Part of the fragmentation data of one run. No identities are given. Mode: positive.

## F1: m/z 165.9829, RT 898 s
mz,relative abundance
142.9670,100
165.9829,24
102.0221,16
84.0118,9
120.0808,9
125.0382,7
83.9303,7
115.9641,6
114.0157,6
70.8833,4

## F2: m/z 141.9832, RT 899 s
mz,relative abundance
118.9676,100
100.9574,17
59.9310,11
141.9831,11
73.0633,5

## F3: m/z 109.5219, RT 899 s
mz,relative abundance
77.9994,100
87.0046,94
86.0070,3
72.9379,2
68.9943,2
74.9982,2
77.0016,2
89.0088,2
69.0455,1
90.9485,1

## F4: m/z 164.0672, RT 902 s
mz,relative abundance
100.0248,100
82.0143,50
118.0352,28
123.0405,25
141.0508,14
146.0633,12
113.9640,4
140.9722,3
72.9376,3
64.0201,3

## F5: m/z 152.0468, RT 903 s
mz,relative abundance
88.0048,100
111.0206,65
78.9995,22
97.0100,14
115.9644,13
138.9801,9
133.9748,9
100.0144,8
69.9942,3
91.0092,3

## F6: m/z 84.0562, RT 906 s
mz,relative abundance
56.0502,100
84.0561,78
57.0534,23
52.0767,5

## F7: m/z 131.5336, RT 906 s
mz,relative abundance
88.0048,100
78.9994,25
115.9644,15
97.0101,7
111.0208,7
79.0184,4
71.8810,3

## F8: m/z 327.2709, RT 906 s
mz,relative abundance
327.2707,100
95.0164,97
77.0060,53
118.0323,19
309.2600,10
97.1016,6
81.0704,5
131.0527,4
69.0704,4
116.8781,4

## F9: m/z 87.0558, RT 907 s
mz,relative abundance
70.0658,100
87.0558,25
59.0611,5
53.0392,4
60.0450,3
62.9867,2

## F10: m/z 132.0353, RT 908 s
mz,relative abundance
88.0048,100
89.0025,66
97.0100,17
78.9995,16
79.9972,12
115.9643,11
112.0183,9
111.0205,9
98.0076,8
117.9596,8

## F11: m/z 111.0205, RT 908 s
mz,relative abundance
88.0048,100
78.9996,34
97.0101,9
77.9995,9
70.0659,6
87.0046,5
58.9653,3
68.9035,3
100.0116,3

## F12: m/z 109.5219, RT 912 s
mz,relative abundance
77.9994,100
87.0046,92
77.0016,4
72.9378,3
68.9940,3
86.0068,3
89.0089,3
65.9930,2
69.0454,2
96.0099,1

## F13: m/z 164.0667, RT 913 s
mz,relative abundance
100.0247,100
82.0144,59
118.0352,27
123.0405,24
146.0632,19
141.0510,8
140.9724,7
113.9642,5
118.9030,4
88.9736,4

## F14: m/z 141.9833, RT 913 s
mz,relative abundance
118.9676,100
141.9833,20
100.9571,12
53.9138,6

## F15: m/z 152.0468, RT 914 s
mz,relative abundance
88.0048,100
111.0206,66
78.9995,21
97.0100,13
115.9644,12
138.9801,9
133.9748,8
100.0144,7
69.9942,3
91.0091,3

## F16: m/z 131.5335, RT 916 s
mz,relative abundance
88.0048,100
78.9995,23
97.0100,13
115.9643,13
111.0206,7

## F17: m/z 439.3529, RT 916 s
mz,relative abundance
59.0611,100
152.9056,7
312.3142,7
194.7850,7
271.1263,6
425.4134,6
78.8968,6
411.1875,6
179.0328,6
71.0310,5

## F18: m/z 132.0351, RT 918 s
mz,relative abundance
88.0048,100
89.0025,60
78.9995,16
97.0101,15
115.9644,13
79.9971,11
100.0141,8
117.9597,7
111.0205,7
112.0182,6

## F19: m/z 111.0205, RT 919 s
mz,relative abundance
88.0049,100
78.9995,28
70.0658,5
97.0099,5
74.0380,3

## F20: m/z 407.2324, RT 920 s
mz,relative abundance
273.1120,100
258.0885,13
81.0705,10
271.1324,8
275.1640,8
391.2270,6
381.2404,5
275.0907,5
62.9162,4
109.1014,4

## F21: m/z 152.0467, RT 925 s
mz,relative abundance
88.0048,100
111.0206,65
78.9995,22
115.9643,12
97.0100,12
100.0144,10
138.9801,9
133.9747,8
69.9942,4
116.9722,3

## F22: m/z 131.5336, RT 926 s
mz,relative abundance
88.0048,100
78.9995,31
115.9642,12
111.0205,12
97.0098,7
116.9723,4
121.0434,3
86.0886,3
73.9247,3

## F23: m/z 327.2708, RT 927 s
mz,relative abundance
95.0164,100
327.2710,91
77.0059,56
118.0322,16
69.0705,5
309.2596,5
95.0860,4
97.1017,4
81.0704,4
83.0862,4

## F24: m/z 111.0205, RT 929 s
mz,relative abundance
88.0048,100
78.9995,17
97.0100,14
70.0658,8
87.0046,4
77.9993,4
111.0207,3
91.0064,2
69.0453,1

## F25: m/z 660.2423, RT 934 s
mz,relative abundance
601.2294,100
557.2397,87
525.2137,56
660.2414,16
513.1769,14
469.1860,7
442.1996,5
555.2239,4
586.2057,3
443.2093,2

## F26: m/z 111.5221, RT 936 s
mz,relative abundance
88.0048,100
89.0026,55
70.0658,21
78.9995,15
79.9973,9
97.0100,9
98.0078,8
91.0066,6
100.0115,3
69.0706,3

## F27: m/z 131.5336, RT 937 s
mz,relative abundance
88.0047,100
78.9995,38
115.9643,15
111.0207,7
97.0100,5
84.8800,4
118.0178,4
91.0090,4
116.0247,3

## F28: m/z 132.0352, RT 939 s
mz,relative abundance
88.0048,100
89.0025,73
111.0205,20
97.0101,16
78.9996,15
98.0076,14
115.9644,13
112.0185,12
79.9972,11
117.9596,10

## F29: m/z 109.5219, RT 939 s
mz,relative abundance
77.9994,100
87.0046,93
86.0068,4
74.9982,4
77.0017,4
69.0453,3
89.0087,3
72.9376,3
68.0501,3
90.9483,2

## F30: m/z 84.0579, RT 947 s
mz,relative abundance
84.0561,100
56.0502,97
57.0535,62
62.0288,5
54.0774,5
78.9809,5

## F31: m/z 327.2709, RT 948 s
mz,relative abundance
327.2712,100
95.0164,95
77.0059,57
118.0321,21
309.2609,9
97.1016,6
131.0518,6
109.0318,5
81.0702,4
98.9845,4

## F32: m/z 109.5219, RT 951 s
mz,relative abundance
77.9994,100
87.0046,94
69.0454,8
89.0087,4
72.9378,3
86.0069,3
68.0502,3
68.9941,2
74.9980,2
77.0019,2

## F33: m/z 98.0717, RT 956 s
mz,relative abundance
57.0454,100
98.0717,57
81.0453,7
56.0502,5
71.0610,3
54.0346,2
84.8993,2
64.9531,2

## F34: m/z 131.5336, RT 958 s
mz,relative abundance
88.0048,100
78.9994,16
115.9644,13
97.0100,9
111.0205,8
100.0144,5
81.0835,2

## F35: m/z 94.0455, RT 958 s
mz,relative abundance
71.0298,100
62.0245,50
94.0455,5
82.0143,5
80.0351,3
68.8860,2
83.0394,2
53.0191,2
88.0281,2

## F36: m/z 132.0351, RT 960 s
mz,relative abundance
88.0048,100
89.0025,64
97.0100,15
115.9643,15
78.9995,15
98.0076,14
111.0205,14
79.9971,12
112.0182,11
117.9596,8

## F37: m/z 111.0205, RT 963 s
mz,relative abundance
88.0048,100
78.9995,26
70.0658,18
97.0101,9
87.0046,5
77.9992,5
82.0464,4
64.9600,4

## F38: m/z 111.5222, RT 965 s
mz,relative abundance
88.0048,100
89.0025,58
70.0658,33
78.9996,21
79.9973,13
91.0062,12
97.0100,9
98.0076,7
100.0147,5
85.0765,4

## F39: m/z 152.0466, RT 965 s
mz,relative abundance
88.0048,100
111.0206,78
78.9995,17
97.0100,15
115.9643,13
138.9800,10
100.0143,9
133.9748,8
69.9941,4
116.9721,3

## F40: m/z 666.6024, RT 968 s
mz,relative abundance
171.0139,100
153.0035,42
391.3057,32
643.5874,31
155.0191,24
137.0085,17
194.0300,10
178.0351,5
389.2893,4
121.0136,4

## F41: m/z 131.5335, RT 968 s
mz,relative abundance
88.0047,100
78.9996,17
111.0205,16
97.0098,12
115.9644,8
116.9720,4
63.9376,4
79.9817,3

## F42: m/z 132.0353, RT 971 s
mz,relative abundance
88.0048,100
89.0025,64
111.0205,16
115.9644,15
97.0100,15
98.0079,13
78.9994,11
79.9973,11
112.0181,10
100.0145,7

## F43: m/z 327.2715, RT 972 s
mz,relative abundance
327.2708,100
95.0164,78
77.0059,54
118.0321,16
95.0860,11
117.0368,8
169.1223,7
207.1277,7
129.8661,6
174.0042,6

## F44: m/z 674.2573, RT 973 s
mz,relative abundance
615.2452,100
513.1770,28
469.1870,13
600.2212,5
674.2568,3
381.7381,2
220.1712,2
660.9301,1
381.6648,1
636.5487,1

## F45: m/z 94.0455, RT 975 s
mz,relative abundance
71.0298,100
62.0245,32
94.0458,4
81.0573,4
80.0347,4
83.8716,3

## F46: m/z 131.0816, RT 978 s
mz,relative abundance
88.0048,100
78.9996,20
115.9642,15
97.0100,13
111.0208,10
116.9721,4
77.9996,3
69.9945,2

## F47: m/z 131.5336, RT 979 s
mz,relative abundance
88.0048,100
78.9995,25
115.9645,17
111.0205,11
97.0099,7
116.9721,7
69.9945,4
90.9044,3
52.9177,3
70.8848,3

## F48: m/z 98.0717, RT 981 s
mz,relative abundance
57.0454,100
98.0717,55
81.0454,6
56.0502,4
71.0610,4
54.0346,3
70.0658,2
70.0573,2
87.0845,2

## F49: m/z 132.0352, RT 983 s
mz,relative abundance
88.0048,100
89.0025,77
112.0184,15
115.9644,15
78.9994,14
97.0101,12
98.0077,11
111.0205,11
117.9598,8
116.9721,5

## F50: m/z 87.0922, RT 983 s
mz,relative abundance
87.0923,100
70.0658,47
59.0611,3
58.9206,1

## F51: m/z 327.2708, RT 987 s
mz,relative abundance
327.2710,100
95.0164,61
77.0060,49
217.7799,9
118.0320,8
217.7903,8
131.0524,6
72.8803,6
233.9150,6

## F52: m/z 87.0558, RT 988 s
mz,relative abundance
70.0658,100
87.0559,21
59.0611,6
58.0659,3
53.0394,1
60.0451,1

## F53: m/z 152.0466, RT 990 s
mz,relative abundance
88.0048,100
111.0206,74
78.9995,20
97.0101,14
115.9644,11
138.9802,9
133.9748,9
100.0144,7
69.9942,4
91.0091,3

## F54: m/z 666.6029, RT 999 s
mz,relative abundance
171.0140,100
153.0036,40
643.5881,34
391.3059,26
137.0085,20
155.0192,20
194.0303,8
184.0734,5
625.5799,4
121.0137,4

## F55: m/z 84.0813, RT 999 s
mz,relative abundance
57.0535,100
56.0502,97
84.0814,16
67.0298,6
55.9670,4

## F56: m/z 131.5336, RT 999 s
mz,relative abundance
88.0048,100
78.9996,25
115.9644,16
111.0206,12
97.0102,7
124.9653,4
127.0125,4
118.0225,4
113.1269,3

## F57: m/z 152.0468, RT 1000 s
mz,relative abundance
88.0048,100
111.0206,77
78.9995,18
97.0101,14
115.9644,12
138.9801,10
100.0144,8
133.9748,8
69.9941,3
91.0089,3

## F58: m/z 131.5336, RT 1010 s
mz,relative abundance
88.0048,100
78.9996,15
97.0103,12
115.9647,11
111.0209,11
116.9725,4
113.0462,3
113.8427,3

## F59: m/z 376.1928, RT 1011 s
mz,relative abundance
335.1664,100
333.1507,20
376.1933,12
331.1347,6
237.0572,3
283.1142,3
351.1612,2
255.0676,1
374.1776,1
241.0524,1

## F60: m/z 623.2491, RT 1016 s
mz,relative abundance
623.2483,100
564.2354,28
491.2069,11
477.1895,9
550.2216,9
215.9532,8
605.2388,7
547.2341,7
449.1962,6
564.2801,5

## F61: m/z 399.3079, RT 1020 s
mz,relative abundance
399.3085,100
167.0555,26
149.0450,18
263.1748,4
81.0283,3
322.7429,3

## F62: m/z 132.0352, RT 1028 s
mz,relative abundance
88.0048,100
89.0025,81
112.0183,23
97.0101,21
111.0205,16
79.9973,13
78.9995,13
115.9644,13
98.0074,11
116.9723,9

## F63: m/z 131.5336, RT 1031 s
mz,relative abundance
88.0048,100
78.9996,22
115.9642,13
97.0099,12
111.0207,11
116.9721,4
100.0143,4
82.0531,3
58.0372,3

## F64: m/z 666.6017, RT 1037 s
mz,relative abundance
171.0140,100
153.0035,44
391.3057,43
643.5876,35
155.0192,26
137.0084,16
194.0298,11
121.0140,7
414.3203,6
178.0353,5

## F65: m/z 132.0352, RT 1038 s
mz,relative abundance
88.0048,100
89.0025,80
112.0183,21
115.9643,20
111.0206,19
78.9995,15
79.9973,14
116.9722,12
97.0101,11
98.0077,11

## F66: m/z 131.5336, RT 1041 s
mz,relative abundance
88.0048,100
78.9995,19
111.0206,13
115.9643,12
97.0099,12
116.9724,6
100.0142,5
92.8597,3
90.9761,3
62.9908,3

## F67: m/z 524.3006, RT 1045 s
mz,relative abundance
524.3007,100
388.1753,74
271.0964,52
216.8621,11
342.1689,9
72.0814,7
257.0797,7
438.7811,6
345.1911,6
206.2563,6

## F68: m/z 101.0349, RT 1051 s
mz,relative abundance
59.0611,100
60.0451,18
101.0350,12
56.0502,6
58.0294,5
83.0609,4
58.0658,2
84.0449,2
84.0812,2
72.0814,1

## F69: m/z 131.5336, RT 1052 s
mz,relative abundance
88.0048,100
78.9996,24
115.9646,19
111.0206,11
116.9727,6
97.0099,5
93.0809,4
79.9022,4
128.0883,4
59.9221,4

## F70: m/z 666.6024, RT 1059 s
mz,relative abundance
171.0139,100
153.0035,42
391.3056,35
643.5873,34
137.0085,21
155.0191,20
194.0299,9
579.2601,6
414.3210,6
121.0138,5

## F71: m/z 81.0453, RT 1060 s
mz,relative abundance
81.0453,100
54.0345,96
53.9981,4
62.9705,3
79.0550,3
75.8993,2
67.0533,2

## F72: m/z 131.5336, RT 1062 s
mz,relative abundance
88.0048,100
78.9995,29
115.9642,17
111.0204,17
97.0099,13
116.9721,6
72.0857,4
74.0544,4
65.0424,4
82.0531,4

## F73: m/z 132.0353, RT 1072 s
mz,relative abundance
88.0048,100
89.0025,68
78.9996,20
111.0207,19
115.9645,17
112.0184,17
98.0078,15
97.0100,12
100.0143,11
79.9972,11

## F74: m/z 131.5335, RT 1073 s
mz,relative abundance
88.0048,100
78.9995,21
115.9642,16
111.0206,10
97.0100,7
70.0190,5

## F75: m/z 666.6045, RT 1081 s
mz,relative abundance
171.0139,100
153.0035,37
643.5875,28
391.3058,27
155.0191,20
137.0085,13
194.0300,9
414.3222,5
178.0352,5
625.5758,4

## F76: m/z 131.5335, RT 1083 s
mz,relative abundance
88.0047,100
78.9995,16
97.0099,14
111.0204,13
115.9643,9
78.8886,4

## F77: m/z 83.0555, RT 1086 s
mz,relative abundance
57.0535,100
56.0502,91
67.0297,2
67.0547,1

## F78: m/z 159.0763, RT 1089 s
mz,relative abundance
71.0610,100
113.0712,31
118.0403,16
117.9596,16
132.0558,15
72.0450,11
87.0559,9
76.9335,7
66.0345,6
72.0815,6

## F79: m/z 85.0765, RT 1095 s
mz,relative abundance
85.0766,100
68.0502,13
58.0659,9

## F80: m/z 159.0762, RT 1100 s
mz,relative abundance
71.0610,100
113.0712,42
132.0557,26
118.0402,21
72.0451,12
87.0559,12
66.0345,10
117.9598,8
91.0295,4
99.0919,4

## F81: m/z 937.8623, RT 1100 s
mz,relative abundance
937.8619,100
229.0015,73
214.9857,35
213.0064,32
197.0115,21
198.9908,15
210.9907,14
194.9959,13
196.9754,11
247.0120,6

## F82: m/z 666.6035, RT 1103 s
mz,relative abundance
171.0139,100
153.0035,46
391.3058,31
643.5873,31
155.0191,24
137.0085,21
194.0301,8
121.0138,6
414.3210,5
178.0349,4

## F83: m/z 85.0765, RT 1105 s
mz,relative abundance
85.0766,100
68.0501,16
58.0658,8
56.0502,4

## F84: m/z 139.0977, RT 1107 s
mz,relative abundance
139.0977,100
122.0716,30
97.0765,22
98.0718,13
96.0810,12
97.0638,8
94.0655,7
112.0870,7
96.0560,7
72.0813,7

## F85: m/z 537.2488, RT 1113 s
mz,relative abundance
282.2790,100
281.2951,30
299.3057,27
537.2496,14
519.2392,3
475.2131,2
463.2125,1

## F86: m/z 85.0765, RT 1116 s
mz,relative abundance
85.0766,100
68.0501,14
58.0658,8
57.0454,3
76.0338,2

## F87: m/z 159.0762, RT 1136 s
mz,relative abundance
71.0610,100
113.0713,35
118.0402,23
132.0558,19
66.0345,14
72.0451,7
136.0505,7
91.0297,4
87.0556,4
77.0139,3

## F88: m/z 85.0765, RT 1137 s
mz,relative abundance
85.0766,100
68.0501,13
58.0658,9

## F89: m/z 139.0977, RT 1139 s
mz,relative abundance
139.0979,100
122.0715,30
97.0765,22
97.0639,12
98.0717,11
112.0874,9
96.0812,8
56.0502,8
107.0609,8
94.0656,7

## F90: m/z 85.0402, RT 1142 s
mz,relative abundance
85.0401,100
68.0501,94
58.0658,53
57.0456,10

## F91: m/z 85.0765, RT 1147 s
mz,relative abundance
85.0766,100
68.0501,17
58.0658,9
58.0457,2
65.8951,2

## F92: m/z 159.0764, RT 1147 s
mz,relative abundance
71.0610,100
113.0713,34
118.0402,20
132.0557,13
66.0345,10
72.0451,7
136.0507,5
91.0296,4
83.0610,3
105.0451,3

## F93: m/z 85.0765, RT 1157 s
mz,relative abundance
85.0766,100
68.0501,21
58.0658,10
56.0504,3

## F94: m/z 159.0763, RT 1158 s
mz,relative abundance
71.0610,100
113.0712,37
118.0402,22
132.0558,14
66.0345,11
72.0450,7
91.0295,5
136.0507,5
105.0450,3
117.0661,3

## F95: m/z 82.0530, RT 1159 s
mz,relative abundance
55.0379,100
82.0530,87
54.0345,52
67.0297,31
67.0423,16
56.0502,9
80.0499,3
65.0393,3
55.0014,3
53.9981,1

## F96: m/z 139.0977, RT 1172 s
mz,relative abundance
139.0979,100
122.0715,26
97.0764,22
112.0872,10
98.0718,9
107.0607,9
113.9639,9
56.0502,8
96.0561,8
96.0813,7

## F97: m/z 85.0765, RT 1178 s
mz,relative abundance
85.0766,100
68.0502,15
58.0658,13
71.8960,2

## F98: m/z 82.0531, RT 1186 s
mz,relative abundance
55.0379,100
82.0532,62
54.0346,45
67.0298,22
67.0423,12
56.0502,6
80.0502,3
65.0393,2
55.0015,2
53.9982,2

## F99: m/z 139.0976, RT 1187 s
mz,relative abundance
139.0978,100
122.0716,30
97.0765,17
98.0715,11
107.0607,11
112.0872,9
97.0639,8
113.9639,6
70.0657,6
122.0797,5

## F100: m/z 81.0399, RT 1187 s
mz,relative abundance
55.0379,100
54.0345,47
67.0297,20
67.0423,11
55.0014,3
65.0392,2
53.9981,2
56.0502,2

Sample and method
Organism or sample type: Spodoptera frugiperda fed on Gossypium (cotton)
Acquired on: Q Exactive
Preparation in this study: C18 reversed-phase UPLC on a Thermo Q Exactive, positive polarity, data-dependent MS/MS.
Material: larval midgut content
Method: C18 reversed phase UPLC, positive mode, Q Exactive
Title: Massive Cotton pos gutcontent faeces
Accession: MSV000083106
